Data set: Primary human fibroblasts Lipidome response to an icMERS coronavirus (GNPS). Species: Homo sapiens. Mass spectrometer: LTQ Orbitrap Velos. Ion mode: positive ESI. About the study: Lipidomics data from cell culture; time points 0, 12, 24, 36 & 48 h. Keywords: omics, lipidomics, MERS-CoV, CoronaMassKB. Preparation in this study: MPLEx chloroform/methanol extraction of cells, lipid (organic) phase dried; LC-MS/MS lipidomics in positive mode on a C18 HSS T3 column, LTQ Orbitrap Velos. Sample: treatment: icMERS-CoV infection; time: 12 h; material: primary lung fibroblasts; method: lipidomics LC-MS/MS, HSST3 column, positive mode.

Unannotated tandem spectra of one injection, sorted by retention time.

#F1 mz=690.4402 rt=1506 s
above 50% of base peak: 473.264 241.176 613.457 427.330
15-50%: 287.137
below 15%: 673.491 555.520 672.785 428.217 241.939

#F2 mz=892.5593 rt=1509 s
above 50% of base peak: 581.241
15-50%: 637.303 525.176
below 15%: 256.263 393.085 227.200 892.559 228.203 469.102 115.075

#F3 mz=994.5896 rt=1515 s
above 50% of base peak: 977.672 739.435 976.724 357.293
15-50%: 909.539 283.234 358.188 866.826 215.128 745.663

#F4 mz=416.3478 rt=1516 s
above 50% of base peak: 416.342 399.246 297.291 398.318
15-50%: 381.277
below 15%: 397.435 358.398 360.276 315.262 385.415

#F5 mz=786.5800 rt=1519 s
above 50% of base peak: 310.281 309.278 311.285
15-50%: 184.073 133.086
below 15%: 134.089 177.112 90.063 283.263 354.307

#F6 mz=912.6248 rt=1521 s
above 50% of base peak: 895.674 227.151
15-50%: 309.345
below 15%: 487.424 431.237 818.416 669.547 359.333 475.419 303.193

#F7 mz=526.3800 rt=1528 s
above 50% of base peak: 508.441
15-50%: 507.470
below 15%: 184.060 470.182 185.029 509.406 186.023 506.501 469.160

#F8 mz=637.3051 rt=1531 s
above 50% of base peak: 581.241
15-50%: 525.179 393.086 637.303
below 15%: 337.023 469.116 147.117 239.046 295.109

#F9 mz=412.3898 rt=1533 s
above 50% of base peak: 394.418 395.458
15-50%: 238.287 354.381 352.395
below 15%: 280.288 370.301 269.245 384.375 227.035

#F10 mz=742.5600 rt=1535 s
above 50% of base peak: 310.281 309.278 311.284
below 15%: 133.086 283.262 134.089 90.063 95.085 97.101 121.101

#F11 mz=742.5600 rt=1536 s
above 50% of base peak: 725.630
15-50%: 310.312
below 15%: 309.302 311.290 724.663 726.259

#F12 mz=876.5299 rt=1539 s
above 50% of base peak: 241.216 287.148
15-50%: 101.060 427.304 169.085 473.237 227.127
below 15%: 111.044 613.393 227.200

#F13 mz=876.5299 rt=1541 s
above 50% of base peak: 613.485 659.435 473.316 427.427 799.592
15-50%: 241.207 287.150
below 15%: 741.619 601.331 859.763

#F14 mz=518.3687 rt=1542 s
above 50% of base peak: 241.182 501.385
15-50%: 441.385 301.144
below 15%: 500.590 149.029 241.856 115.023 375.243 499.341

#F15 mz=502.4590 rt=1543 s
above 50% of base peak: 390.419
15-50%: 363.367
below 15%: 389.421 485.399 140.093 251.224 484.509 391.152 277.281 364.185

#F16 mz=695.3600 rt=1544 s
above 50% of base peak: 677.622 678.560
15-50%: 637.701 635.525 686.752 663.635
below 15%: 283.213 676.665 309.331 184.057

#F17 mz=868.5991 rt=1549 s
above 50% of base peak: 227.183 851.694
15-50%: 309.334
below 15%: 850.710 833.688 431.282 487.336 683.767 531.457 475.262

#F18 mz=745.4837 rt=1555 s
above 50% of base peak: 660.289 184.073
below 15%: 463.226 107.967 133.086 104.107 519.007 446.268 319.202 93.999

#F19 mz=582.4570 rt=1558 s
above 50% of base peak: 565.449
15-50%: 283.262 526.260
below 15%: 525.310 566.326 527.275 524.586

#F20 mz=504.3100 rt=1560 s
above 50% of base peak: 443.344 391.428 461.359
15-50%: 364.406 390.425 486.416
below 15%: 392.406 377.255 363.391 378.339

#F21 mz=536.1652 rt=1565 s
above 50% of base peak: 299.061 281.051 149.045
15-50%: 415.036 344.976 359.028
below 15%: 167.055 223.063 221.084 315.237

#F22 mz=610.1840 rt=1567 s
above 50% of base peak: 355.069 285.009
15-50%: 221.084 299.061 149.044 239.094 281.051 400.984 418.994
below 15%: 344.975

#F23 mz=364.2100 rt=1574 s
above 50% of base peak: 253.097
15-50%: 252.089 350.199 251.081
below 15%: 238.073 347.211 266.102 240.102 235.086 348.194

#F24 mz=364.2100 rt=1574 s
above 50% of base peak: 253.127
15-50%: 350.253 252.209
below 15%: 253.736 347.281 266.149 265.139

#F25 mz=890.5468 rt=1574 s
above 50% of base peak: 241.216
15-50%: 101.060 427.305 301.164 115.075 187.096 241.143
below 15%: 287.149 169.086 111.044

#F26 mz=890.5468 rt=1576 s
above 50% of base peak: 673.443 627.538 487.306 813.598
15-50%: 427.369 241.215 613.503 301.196 441.369
below 15%: 755.560

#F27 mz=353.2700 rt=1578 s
above 50% of base peak: 335.303
15-50%: 151.100 317.310 336.300 193.152 123.060 165.105 191.143
below 15%: 109.077 309.340

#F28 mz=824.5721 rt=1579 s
above 50% of base peak: 227.175 807.640
15-50%: 171.109
below 15%: 806.339 309.379 431.328 487.450 199.211 227.933 359.298

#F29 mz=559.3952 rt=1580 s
above 50% of base peak: 541.481
15-50%: 542.555 501.474 540.643
below 15%: 523.788 303.072 513.491 550.460 483.443 341.319

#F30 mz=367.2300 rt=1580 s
above 50% of base peak: 367.228 254.100 253.095
15-50%: 351.202 252.088 255.103
below 15%: 352.205 251.081 348.214 350.198

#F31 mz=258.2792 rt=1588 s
above 50% of base peak: 240.227
15-50%: 241.092
below 15%: 216.192 223.189 131.088 187.223 111.107 198.100 103.091 212.128

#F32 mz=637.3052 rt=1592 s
above 50% of base peak: 581.241
15-50%: 525.179 393.086
below 15%: 637.304 337.023 469.116 239.046 147.117 295.109

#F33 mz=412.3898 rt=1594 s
above 50% of base peak: 394.403
15-50%: 395.329 356.354 354.359
below 15%: 352.368 99.128 376.408 370.327 380.328 384.407

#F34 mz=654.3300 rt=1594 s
above 50% of base peak: 310.281 309.278 311.284
15-50%: 283.263
below 15%: 133.086 542.440 134.089 117.055 177.112 389.285

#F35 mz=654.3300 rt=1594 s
above 50% of base peak: 637.532 636.522
15-50%: 310.288
below 15%: 309.271 311.318 542.486 283.241 501.475 486.529 596.614

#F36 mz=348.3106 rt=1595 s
above 50% of base peak: 151.130
15-50%: 152.085 331.276 330.300 286.330 133.015 89.078
below 15%: 134.083 313.224 306.244

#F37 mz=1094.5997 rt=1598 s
above 50% of base peak: 777.489 909.578 625.444
15-50%: 493.328
below 15%: 341.241 1077.672 853.593 1059.457 1076.649 1031.519

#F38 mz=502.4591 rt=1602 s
above 50% of base peak: 390.346
15-50%: 363.345
below 15%: 485.369 389.399 484.431 140.043 377.215 251.183 391.325 277.280

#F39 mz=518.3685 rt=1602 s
above 50% of base peak: 255.231 101.059 149.059
15-50%: 301.163
below 15%: 201.183 459.246 115.075 104.107 111.044 183.101

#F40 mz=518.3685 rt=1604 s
above 50% of base peak: 501.431 301.193
15-50%: 255.253 500.610 441.390
below 15%: 499.874 241.302 483.455 482.710 460.532

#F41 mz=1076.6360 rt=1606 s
above 50% of base peak: 813.563 673.416 859.531 627.459
15-50%: 999.671 613.459 487.283 427.313 799.667 241.152

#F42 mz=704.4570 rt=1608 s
above 50% of base peak: 487.333 255.251
15-50%: 441.405 627.522 287.173
below 15%: 687.536 569.497 686.749 184.057 201.178

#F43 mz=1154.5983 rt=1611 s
above 50% of base peak: 1136.982 1117.033 1067.696 1122.977 865.714 797.736 371.171 333.332 605.440
15-50%: 595.362

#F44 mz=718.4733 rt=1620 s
above 50% of base peak: 441.337 641.511 501.296 241.174
15-50%: 315.138
below 15%: 701.428 700.379 640.894 443.255 660.664

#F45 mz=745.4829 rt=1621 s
above 50% of base peak: 736.847 727.602 660.424
15-50%: 728.513 227.246 685.619 687.566 726.709 647.727 632.665

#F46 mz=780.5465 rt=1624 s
above 50% of base peak: 227.188 763.596
15-50%: 171.100
below 15%: 762.720 721.631 487.458 431.414 228.000 309.307 475.470

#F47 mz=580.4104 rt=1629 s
above 50% of base peak: 496.425
15-50%: 524.407 525.263
below 15%: 562.490 497.377 478.435 376.271 563.515 440.351

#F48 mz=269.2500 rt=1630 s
above 50% of base peak: 251.237
15-50%: 233.201
below 15%: 185.234 213.145 269.253 199.146 157.170 123.102 171.162 252.157

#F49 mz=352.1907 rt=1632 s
above 50% of base peak: 334.388 333.408
15-50%: 335.332
below 15%: 293.355 240.261 317.313 310.187 183.160 295.239 282.290

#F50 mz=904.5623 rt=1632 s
above 50% of base peak: 241.216
15-50%: 115.075 301.164 101.060 187.096 241.143 183.101
below 15%: 441.320 427.305 111.044

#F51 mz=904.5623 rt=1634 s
above 50% of base peak: 687.473 627.521 501.386 827.645 441.384 641.531 241.234
15-50%: 301.203 427.376
below 15%: 315.198

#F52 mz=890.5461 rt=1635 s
above 50% of base peak: 255.231 287.148 101.060
15-50%: 441.319 187.096 241.143 473.237 169.085 241.215 111.044

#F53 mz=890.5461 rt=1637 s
above 50% of base peak: 673.458
15-50%: 627.535 473.341 813.653 441.403 255.243
below 15%: 287.187 755.585 803.673 309.362

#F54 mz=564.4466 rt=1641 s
above 50% of base peak: 310.281 309.278
below 15%: 133.085

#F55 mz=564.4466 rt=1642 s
above 50% of base peak: 548.532
15-50%: 547.785
below 15%: 310.350 309.347 547.012 549.326

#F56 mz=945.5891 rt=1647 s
above 50% of base peak: 927.740 910.708 928.572 885.699
15-50%: 939.798 857.643 269.180 861.694 860.558 689.469

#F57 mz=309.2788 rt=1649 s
above 50% of base peak: 291.255
15-50%: 273.286 263.289
below 15%: 179.146 165.136 207.121 193.149 137.095 123.136 151.142

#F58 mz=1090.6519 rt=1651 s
above 50% of base peak: 241.215
15-50%: 101.060 241.143 187.096 115.075 301.164 427.305 111.044 183.101
below 15%: 169.085

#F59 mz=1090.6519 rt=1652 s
above 50% of base peak: 827.623 873.615 687.441 627.496 1013.714 813.617
15-50%: 441.343 427.330 501.362 487.301

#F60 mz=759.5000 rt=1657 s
above 50% of base peak: 184.073
15-50%: 299.061 281.050 300.061
below 15%: 359.028 149.045 416.037 415.035 185.076 360.028
